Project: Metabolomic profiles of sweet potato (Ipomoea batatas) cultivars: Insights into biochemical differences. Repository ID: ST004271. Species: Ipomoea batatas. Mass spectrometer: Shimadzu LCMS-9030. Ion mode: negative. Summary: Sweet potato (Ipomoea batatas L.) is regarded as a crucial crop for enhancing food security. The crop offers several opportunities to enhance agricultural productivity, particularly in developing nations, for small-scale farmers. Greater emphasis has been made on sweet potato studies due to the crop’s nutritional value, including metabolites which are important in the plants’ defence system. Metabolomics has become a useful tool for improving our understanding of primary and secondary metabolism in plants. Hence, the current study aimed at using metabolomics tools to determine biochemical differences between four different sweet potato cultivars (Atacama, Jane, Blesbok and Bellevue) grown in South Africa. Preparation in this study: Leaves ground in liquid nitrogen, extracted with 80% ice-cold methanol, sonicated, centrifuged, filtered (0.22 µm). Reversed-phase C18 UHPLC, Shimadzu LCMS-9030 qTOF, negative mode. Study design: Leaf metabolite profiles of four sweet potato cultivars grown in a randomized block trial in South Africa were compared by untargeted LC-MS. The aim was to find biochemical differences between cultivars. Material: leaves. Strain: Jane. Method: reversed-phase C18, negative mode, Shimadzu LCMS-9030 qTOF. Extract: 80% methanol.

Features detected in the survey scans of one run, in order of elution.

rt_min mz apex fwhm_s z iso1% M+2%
0.49 226.966 2.3e3 1 - - -
0.49 160.842 2.0e3 1 - - -
0.49 162.839 1.6e3 1 - - -
0.49 219.846 1.4e3 1 - - -
0.50 408.933 1.4e3 1 - - -
0.50 275.907 1.4e3 1 - - -
0.50 322.942 2.7e3 1 1 32 36
0.50 340.946 1.8e3 2 - - -
0.50 496.907 1.5e3 3 - - -
0.50 389.887 1.5e3 2 - - -
0.50 458.871 1.1e3 2 - - -
0.50 382.926 1.1e3 1 - - -
0.51 380.927 2.5e3 1 - - -
0.51 494.907 2.2e3 3 - - -
0.51 376.911 2.1e3 2 - - -
0.51 418.891 1.8e3 2 1 39 51
0.51 454.927 1.4e3 1 1 43 -
0.51 381.927 1.2e3 2 - - -
0.51 391.917 1.1e3 1 - - -
0.51 462.897 1.1e3 2 - - -
0.51 264.928 3.1e3 2 1 21 -
0.51 378.909 2.0e3 2 - - -
0.51 263.931 1.8e3 2 - - -
0.51 273.057 1.4e3 3 - - -
0.51 495.909 1.3e3 2 - - -
0.51 377.912 1.3e3 1 - - -
0.51 417.893 1.3e3 2 - - -
0.51 234.935 1.2e3 2 - - -
0.52 586.905 3.6e3 2 - - -
0.52 559.912 1.5e3 1 - - -
0.52 644.896 1.3e3 1 - - -
0.52 588.905 4.0e3 2 1 49 34
0.52 541.904 3.6e3 2 - - -
0.52 513.906 3.5e3 2 - - -
0.52 587.907 2.7e3 2 - - -
0.52 628.886 2.6e3 2 1 65 55
0.52 627.889 2.2e3 2 - - -
0.52 760.875 2.1e3 1 1 73 41
0.52 560.910 2.1e3 2 - - -
0.52 558.910 1.9e3 1 - - -
